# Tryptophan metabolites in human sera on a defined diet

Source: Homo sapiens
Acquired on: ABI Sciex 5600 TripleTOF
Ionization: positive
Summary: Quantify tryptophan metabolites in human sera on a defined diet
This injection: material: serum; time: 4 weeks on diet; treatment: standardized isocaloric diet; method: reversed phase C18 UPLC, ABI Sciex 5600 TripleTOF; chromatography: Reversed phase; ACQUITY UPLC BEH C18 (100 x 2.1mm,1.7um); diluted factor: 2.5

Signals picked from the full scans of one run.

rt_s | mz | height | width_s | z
370 | 97.072 | 7.9e1 | 28 | -
370 | 251.154 | 4.2e1 | 9 | -
373 | 375.225 | 4.6e2 | 7 | -
373 | 218.047 | 2.9e2 | 18 | -
373 | 125.107 | 2.5e2 | 11 | -
373 | 225.137 | 1.4e2 | 28 | -
373 | 143.120 | 8.6e1 | 18 | -
373 | 125.974 | 6.0e1 | 32 | -
375 | 211.120 | 1.1e2 | 14 | -
375 | 279.153 | 7.6e1 | 18 | -
375 | 204.067 | 6.1e1 | 14 | -
375 | 151.938 | 3.7e1 | 11 | -
377 | 377.259 | 5.1e2 | 11 | -
377 | 55.010 | 2.4e2 | 18 | -
377 | 140.000 | 9.8e1 | 18 | -
377 | 269.168 | 8.6e1 | 18 | -
377 | 268.039 | 4.7e1 | 14 | -
377 | 96.669 | 3.6e1 | 14 | -
380 | 399.205 | 4.1e2 | 11 | -
380 | 303.213 | 4.1e2 | 23 | 1
380 | 355.274 | 3.2e2 | 11 | -
380 | 398.211 | 2.6e2 | 11 | -
380 | 313.098 | 2.3e2 | 14 | -
380 | 69.998 | 2.0e2 | 16 | -
380 | 372.305 | 1.8e2 | 9 | -
380 | 413.315 | 1.6e2 | 14 | -
380 | 75.050 | 1.4e2 | 18 | -
380 | 53.847 | 1.2e2 | 25 | -
380 | 182.101 | 1.1e2 | 21 | -
380 | 355.150 | 9.9e1 | 32 | -
380 | 97.962 | 8.5e1 | 16 | -
380 | 175.095 | 5.2e1 | 18 | -
382 | 175.052 | 4.8e2 | 14 | -
382 | 260.062 | 2.2e2 | 9 | -
382 | 281.227 | 1.4e2 | 18 | -
382 | 327.119 | 1.4e2 | 23 | -
382 | 313.181 | 1.3e2 | 21 | -
382 | 137.073 | 1.2e2 | 23 | -
382 | 155.018 | 8.1e1 | 76 | -
382 | 253.207 | 7.5e1 | 16 | -
382 | 218.954 | 6.0e1 | 32 | -
384 | 153.038 | 7.0e2 | 14 | -
384 | 237.195 | 1.4e2 | 14 | -
384 | 193.104 | 1.1e2 | 25 | -
384 | 244.181 | 1.0e2 | 18 | -
384 | 273.201 | 1.0e2 | 21 | -
384 | 154.106 | 6.8e1 | 25 | -
387 | 179.125 | 4.7e2 | 18 | -
387 | 151.126 | 3.8e2 | 16 | -
387 | 261.160 | 1.1e2 | 16 | -
387 | 180.124 | 9.9e1 | 16 | -
387 | 218.134 | 9.3e1 | 18 | -
387 | 279.190 | 9.0e1 | 23 | -
387 | 136.125 | 7.0e1 | 18 | -
387 | 75.950 | 6.6e1 | 69 | -
387 | 223.157 | 5.3e1 | 21 | -
391 | 236.194 | 3.9e2 | 37 | -
391 | 153.106 | 2.9e2 | 12 | -
391 | 279.126 | 1.8e2 | 34 | -
391 | 166.103 | 1.7e2 | 16 | -
391 | 128.082 | 1.2e2 | 18 | -
391 | 134.083 | 9.7e1 | 34 | -
391 | 135.129 | 9.6e1 | 37 | -
391 | 185.135 | 9.4e1 | 41 | -
391 | 171.095 | 8.9e1 | 21 | -
391 | 169.104 | 8.6e1 | 32 | -
391 | 271.294 | 8.2e1 | 25 | -
391 | 265.134 | 8.1e1 | 25 | -
391 | 158.096 | 7.4e1 | 23 | -
391 | 182.982 | 6.8e1 | 23 | -
391 | 141.104 | 6.8e1 | 16 | -
391 | 171.167 | 6.4e1 | 32 | -
391 | 116.080 | 6.4e1 | 34 | -
391 | 225.284 | 6.3e1 | 21 | -
391 | 213.148 | 6.0e1 | 16 | -
391 | 253.170 | 5.3e1 | 21 | -
391 | 100.121 | 4.6e1 | 32 | -
393 | 87.050 | 5.9e2 | 9 | -
393 | 171.014 | 3.4e2 | 14 | -
393 | 211.133 | 1.2e2 | 21 | -
393 | 113.116 | 6.3e1 | 11 | -
396 | 121.076 | 5.1e1 | 23 | -
398 | 421.291 | 2.0e2 | 16 | -
398 | 125.107 | 1.5e2 | 11 | -
398 | 203.072 | 1.1e2 | 14 | -
398 | 149.073 | 8.9e1 | 21 | -
398 | 157.099 | 6.3e1 | 34 | -
398 | 224.096 | 6.2e1 | 23 | -
400 | 234.008 | 1.3e2 | 30 | -
400 | 239.151 | 1.1e2 | 28 | -
400 | 243.910 | 8.8e1 | 9 | -
400 | 223.196 | 6.2e1 | 16 | -
400 | 97.109 | 4.2e1 | 21 | -
403 | 109.110 | 3.9e2 | 9 | -
403 | 207.121 | 8.6e1 | 48 | -
403 | 152.082 | 7.9e1 | 30 | -
403 | 143.948 | 3.7e1 | 30 | -
405 | 347.245 | 6.8e2 | 11 | 1
405 | 226.041 | 6.3e2 | 7 | -
405 | 260.063 | 4.5e2 | 9 | -
